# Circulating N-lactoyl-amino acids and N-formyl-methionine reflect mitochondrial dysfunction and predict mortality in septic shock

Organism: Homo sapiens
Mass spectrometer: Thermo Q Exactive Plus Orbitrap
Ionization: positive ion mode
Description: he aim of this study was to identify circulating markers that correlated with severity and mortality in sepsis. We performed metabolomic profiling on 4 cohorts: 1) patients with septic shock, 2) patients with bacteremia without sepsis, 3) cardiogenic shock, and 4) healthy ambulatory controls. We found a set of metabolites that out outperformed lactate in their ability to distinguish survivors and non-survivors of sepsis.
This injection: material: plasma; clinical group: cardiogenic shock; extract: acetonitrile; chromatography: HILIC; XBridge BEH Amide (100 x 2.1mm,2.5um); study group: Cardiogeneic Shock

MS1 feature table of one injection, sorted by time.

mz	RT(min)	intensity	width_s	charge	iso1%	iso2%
278.117	4.21	3.1e4	5	-	-	-
358.207	4.23	2.0e5	6	-	-	-
326.146	4.23	1.3e5	8	-	-	-
361.165	4.23	7.5e4	7	-	-	-
291.983	4.23	7.0e4	6	-	-	-
101.035	4.23	5.3e4	66	-	-	-
363.126	4.23	5.2e4	5	-	-	-
138.066	4.23	4.7e4	69	-	-	-
185.128	4.23	3.7e4	10	-	-	-
108.081	4.23	3.2e4	9	-	-	-
413.108	4.25	3.9e5	6	1	23	-
427.197	4.25	3.2e5	6	1	26	-
407.100	4.25	2.1e5	6	-	-	-
500.239	4.25	2.1e5	6	1	29	-
188.092	4.25	1.5e5	6	-	-	-
234.024	4.25	1.4e5	7	-	-	-
119.090	4.25	1.3e5	34	-	-	-
329.142	4.25	1.0e5	6	-	-	-
75.031	4.25	7.9e4	7	-	-	-
159.076	4.25	7.7e4	7	-	-	-
293.980	4.25	6.2e4	5	-	-	-
170.081	4.25	5.6e4	13	-	-	-
759.262	4.25	4.4e4	5	-	-	-
73.028	4.25	3.7e4	6	-	-	-
161.092	4.25	3.2e4	6	-	-	-
273.048	4.27	5.2e5	6	1	9	-
366.187	4.27	1.6e5	5	-	-	-
314.180	4.27	1.2e5	6	-	-	-
150.077	4.27	1.1e5	7	-	-	-
117.114	4.27	1.1e5	15	-	-	-
150.091	4.27	9.3e4	10	-	-	-
435.089	4.27	8.7e4	6	-	-	-
785.586	4.27	7.3e4	16	-	-	-
180.102	4.27	6.6e4	10	-	-	-
297.154	4.27	5.7e4	5	-	-	-
184.064	4.27	5.5e4	5	-	-	-
192.039	4.27	4.9e4	6	-	-	-
235.092	4.27	4.7e4	6	-	-	-
266.105	4.27	3.7e4	11	-	-	-
120.056	4.27	3.4e4	29	-	-	-
176.029	4.29	3.8e5	5	-	-	-
154.084	4.29	1.4e5	7	-	-	-
181.046	4.29	1.1e5	5	-	-	-
90.055	4.29	1.1e5	8	-	-	-
103.050	4.29	7.9e4	22	-	-	-
640.368	4.29	7.4e4	7	-	-	-
113.071	4.29	7.3e4	49	-	-	-
371.032	4.29	6.4e4	7	-	-	-
174.112	4.29	6.4e4	12	-	-	-
492.222	4.29	5.1e4	6	-	-	-
70.065	4.29	4.9e4	19	-	-	-
137.082	4.29	4.4e4	6	-	-	-
190.107	4.29	4.0e4	25	-	-	-
224.064	4.29	3.6e4	5	-	-	-
283.032	4.31	3.3e5	9	1	12	-
192.102	4.31	1.6e5	7	-	-	-
217.068	4.31	9.8e4	12	-	-	-
190.155	4.31	8.5e4	6	-	-	-
286.114	4.31	4.7e4	10	-	-	-
265.043	4.31	3.1e4	6	-	-	-
144.102	4.33	4.3e5	7	-	-	-
289.040	4.33	3.8e5	7	1	11	-
263.139	4.33	3.8e5	6	1	14	-
137.068	4.33	3.5e5	10	-	-	-
245.077	4.33	2.4e5	6	-	-	-
223.108	4.33	2.1e5	7	-	-	-
253.128	4.33	1.6e5	5	-	-	-
270.154	4.33	1.4e5	5	-	-	-
187.057	4.33	1.3e5	7	-	-	-
147.047	4.33	1.3e5	7	-	-	-
209.056	4.33	7.3e4	5	-	-	-
533.109	4.33	7.2e4	5	-	-	-
305.014	4.33	6.7e4	6	-	-	-
162.021	4.33	5.7e4	10	-	-	-
404.957	4.33	5.4e4	7	-	-	-
184.133	4.33	5.3e4	7	-	-	-
189.123	4.33	5.1e4	7	-	-	-
98.096	4.33	4.9e4	12	-	-	-
122.081	4.35	7.0e5	12	-	-	-
276.180	4.35	5.2e5	6	1	15	-
142.086	4.35	3.9e5	9	-	-	-
473.064	4.35	2.1e5	6	-	-	-
160.043	4.35	1.9e5	6	-	-	-
495.045	4.35	1.3e5	6	-	-	-
215.064	4.35	7.1e4	6	-	-	-
546.254	4.35	6.4e4	6	-	-	-
168.077	4.35	4.9e4	11	-	-	-
618.384	4.35	4.8e4	6	-	-	-
203.116	4.35	4.3e4	6	-	-	-
136.048	4.35	3.9e4	5	-	-	-
196.097	4.35	3.5e4	12	-	-	-
159.113	4.38	7.6e5	6	1	7	-
124.076	4.38	4.8e5	5	1	8	-
134.117	4.38	2.5e5	15	-	-	-
413.017	4.38	2.0e5	7	-	-	-
209.102	4.38	1.7e5	6	-	-	-
231.084	4.38	1.2e5	4	-	-	-
258.073	4.38	9.3e4	6	-	-	-
268.090	4.38	8.2e4	7	-	-	-
434.999	4.38	7.7e4	7	-	-	-
344.911	4.38	7.0e4	10	-	-	-
286.107	4.38	4.8e4	5	-	-	-
492.958	4.38	4.6e4	7	-	-	-
346.908	4.38	4.4e4	7	-	-	-
381.105	4.38	4.3e4	6	-	-	-
127.075	4.38	4.0e4	19	-	-	-
95.062	4.38	3.4e4	6	-	-	-
244.968	4.38	3.4e4	9	-	-	-
360.885	4.38	3.2e4	5	-	-	-
246.108	4.40	8.9e5	7	1	11	-
100.076	4.40	6.2e5	5	1	7	-
327.068	4.40	2.7e5	6	-	-	-
228.994	4.40	1.9e5	10	-	-	-
277.089	4.40	1.2e5	7	-	-	-
110.060	4.40	4.7e4	25	-	-	-
223.169	4.40	4.7e4	7	-	-	-
616.368	4.40	4.2e4	5	-	-	-
418.047	4.40	3.8e4	5	-	-	-
304.161	4.40	3.6e4	6	-	-	-
305.086	4.42	3.1e5	6	-	-	-
160.097	4.42	1.9e5	7	-	-	-
129.055	4.42	1.1e5	6	-	-	-
382.070	4.42	9.1e4	7	-	-	-
436.181	4.42	8.9e4	6	-	-	-
243.134	4.42	6.8e4	9	-	-	-
274.165	4.42	6.5e4	13	-	-	-
440.029	4.42	6.1e4	7	-	-	-
184.001	4.42	5.4e4	5	-	-	-
259.048	4.42	4.8e4	6	-	-	-
279.134	4.42	4.7e4	6	-	-	-
80.049	4.44	6.9e5	58	-	-	-
199.063	4.44	6.3e5	6	-	-	-
221.045	4.44	4.9e5	7	1	7	-
243.074	4.44	3.9e5	6	-	-	-
758.569	4.44	3.5e5	10	1	48	-
171.113	4.44	3.2e5	7	-	-	-
158.081	4.44	2.4e5	6	-	-	-
234.024	4.44	2.1e5	7	-	-	-
152.071	4.44	2.0e5	7	-	-	-
265.056	4.44	1.1e5	6	-	-	-
115.075	4.44	1.1e5	6	-	-	-
140.037	4.44	9.6e4	6	-	-	-
806.567	4.44	9.0e4	10	1	51	-
275.124	4.44	8.6e4	6	-	-	-
237.087	4.44	8.2e4	9	-	-	-
173.129	4.44	7.2e4	10	-	-	-
348.238	4.44	6.8e4	5	-	-	-
79.042	4.44	5.2e4	6	-	-	-
70.073	4.44	4.7e4	6	-	-	-
495.236	4.44	4.3e4	5	-	-	-
75.031	4.44	4.0e4	6	-	-	-
142.123	4.44	3.6e4	18	-	-	-
349.941	4.44	3.4e4	5	-	-	-
164.070	4.44	3.4e4	7	-	-	-
399.346	4.44	3.1e4	19	-	-	-
88.076	4.46	5.0e5	66	-	-	-
80.948	4.46	4.0e5	33	-	-	-
220.108	4.46	3.3e5	45	1	14	-
152.069	4.46	2.3e5	10	-	-	-
82.945	4.46	1.8e5	33	-	-	-
174.050	4.46	1.8e5	5	-	-	-
329.142	4.46	1.7e5	6	-	-	-
353.192	4.46	1.2e5	10	-	-	-
215.103	4.46	9.7e4	7	-	-	-
156.065	4.46	9.4e4	7	-	-	-
82.065	4.46	9.2e4	7	-	-	-
337.175	4.46	8.9e4	6	-	-	-
291.983	4.46	7.9e4	6	-	-	-
127.050	4.46	7.2e4	6	-	-	-
787.603	4.46	6.8e4	8	-	-	-
192.039	4.46	6.6e4	6	-	-	-
236.021	4.46	6.6e4	7	-	-	-
188.128	4.46	5.4e4	12	-	-	-
293.980	4.46	5.1e4	6	-	-	-
89.071	4.46	5.0e4	71	-	-	-
299.139	4.46	4.9e4	6	-	-	-
261.144	4.46	4.8e4	5	-	-	-
297.106	4.46	4.4e4	6	-	-	-
168.042	4.46	4.4e4	5	-	-	-
436.196	4.46	4.4e4	8	-	-	-
194.079	4.46	4.3e4	11	-	-	-
237.019	4.46	4.2e4	8	-	-	-
97.065	4.46	4.1e4	10	-	-	-
301.117	4.46	4.0e4	8	-	-	-
210.079	4.46	3.2e4	18	-	-	-
520.338	4.46	3.2e4	5	-	-	-
127.039	4.46	3.2e4	8	-	-	-
172.097	4.48	4.6e5	7	1	8	-
198.974	4.48	8.4e4	5	-	-	-
174.076	4.48	4.4e4	10	-	-	-
324.080	4.48	4.4e4	6	-	-	-
192.123	4.50	2.6e5	7	-	-	-
206.040	4.50	2.3e5	7	-	-	-
186.112	4.50	1.2e5	7	-	-	-
120.066	4.50	5.9e4	6	-	-	-
585.270	4.50	5.8e4	5	-	-	-
277.116	4.50	5.4e4	5	-	-	-
151.084	4.50	4.5e4	6	-	-	-
255.133	4.50	3.4e4	6	-	-	-
260.053	4.52	8.9e5	9	1	8	6
